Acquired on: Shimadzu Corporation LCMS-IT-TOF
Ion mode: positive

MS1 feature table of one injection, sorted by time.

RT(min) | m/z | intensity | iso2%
3.92 | 121.682 | 5.2e4 | -
3.92 | 154.999 | 2.9e4 | -
3.94 | 132.052 | 1.7e5 | -
3.94 | 159.064 | 6.9e4 | -
3.94 | 80.011 | 3.3e4 | -
3.95 | 145.045 | 9.4e4 | -
3.95 | 102.434 | 2.0e4 | -
3.97 | 113.049 | 2.0e5 | -
3.97 | 119.521 | 2.0e5 | -
3.97 | 88.106 | 3.0e4 | -
4.02 | 95.043 | 7.5e4 | -
4.04 | 120.675 | 2.0e5 | -
4.04 | 121.820 | 3.1e4 | -
4.04 | 74.054 | 3.0e4 | -
4.05 | 168.535 | 3.0e4 | -
4.05 | 61.231 | 3.0e4 | -
4.07 | 178.299 | 6.3e4 | -
4.07 | 126.055 | 4.6e4 | -
4.08 | 159.033 | 1.5e5 | -
4.12 | 78.062 | 1.2e5 | -
4.15 | 150.059 | 6.0e4 | -
4.18 | 161.079 | 6.5e4 | -
4.20 | 149.023 | 1.4e5 | -
4.20 | 162.059 | 4.2e4 | -
4.22 | 180.064 | 2.2e5 | -
4.22 | 130.081 | 1.2e5 | -
4.22 | 92.535 | 3.9e4 | -
4.24 | 163.045 | 2.0e5 | -
4.24 | 129.053 | 1.9e5 | -
4.24 | 130.053 | 1.5e5 | -
4.24 | 94.042 | 1.3e5 | -
4.25 | 113.053 | 6.9e4 | -
4.27 | 122.546 | 2.1e5 | -
4.27 | 116.071 | 6.3e4 | -
4.27 | 147.057 | 3.2e4 | -
4.30 | 139.045 | 5.7e4 | -
4.32 | 164.038 | 1.5e5 | -
4.32 | 120.023 | 3.6e4 | -
4.35 | 62.038 | 4.2e4 | -
4.37 | 132.050 | 2.0e5 | -
4.37 | 89.501 | 6.8e4 | -
4.39 | 103.544 | 1.7e5 | -
4.40 | 120.075 | 1.1e5 | -
4.40 | 132.099 | 7.7e4 | -
4.42 | 113.051 | 2.1e5 | -
4.42 | 81.517 | 1.4e5 | -
4.42 | 99.006 | 1.4e5 | -
4.42 | 119.024 | 2.9e4 | -
4.47 | 116.067 | 1.8e5 | -
4.47 | 101.985 | 1.4e5 | -
4.49 | 127.038 | 1.5e5 | -
4.50 | 104.068 | 3.6e4 | -
4.52 | 81.520 | 1.6e5 | -
4.52 | 149.023 | 1.1e5 | -
4.52 | 115.072 | 7.9e4 | -
4.54 | 139.050 | 1.1e5 | -
4.54 | 95.047 | 5.9e4 | -
4.55 | 159.552 | 2.1e5 | -
4.55 | 151.564 | 5.6e4 | -
4.57 | 189.565 | 1.7e5 | -
4.58 | 131.534 | 1.1e5 | -
4.58 | 132.098 | 1.1e5 | -
4.58 | 83.164 | 3.9e4 | -
4.60 | 99.002 | 6.2e4 | -
4.62 | 161.084 | 9.8e4 | -
4.64 | 182.985 | 1.3e5 | -
4.65 | 103.543 | 1.8e5 | -
4.65 | 89.504 | 8.6e4 | -
4.65 | 120.078 | 4.2e4 | -
4.65 | 61.231 | 2.0e4 | -
4.67 | 110.521 | 5.2e4 | -
4.67 | 83.264 | 4.9e4 | -
4.69 | 112.029 | 1.6e5 | -
4.69 | 100.072 | 2.9e4 | -
4.70 | 105.038 | 1.9e5 | -
4.70 | 113.051 | 1.7e5 | -
4.70 | 146.082 | 1.3e5 | -
4.70 | 99.006 | 6.5e4 | -
4.72 | 81.520 | 1.3e5 | -
4.74 | 118.082 | 1.8e5 | -
4.74 | 130.079 | 1.7e5 | -
4.74 | 135.100 | 1.6e5 | -
4.74 | 155.115 | 9.7e4 | -
4.75 | 115.071 | 1.0e5 | -
4.75 | 137.556 | 7.2e4 | -
4.75 | 145.051 | 5.1e4 | -
4.75 | 150.059 | 2.3e4 | -
4.79 | 178.084 | 1.1e5 | -
4.82 | 94.043 | 1.7e5 | -
4.83 | 81.517 | 1.5e5 | -
4.83 | 149.020 | 9.4e4 | -
4.83 | 102.435 | 7.3e4 | -
4.83 | 113.538 | 2.3e4 | -
4.85 | 95.047 | 4.1e4 | -
4.85 | 132.105 | 3.6e4 | -
4.85 | 61.213 | 3.3e4 | -
4.85 | 62.035 | 2.9e4 | -
4.87 | 80.012 | 8.8e4 | -
4.87 | 100.072 | 3.6e4 | -
4.89 | 129.047 | 1.3e5 | -
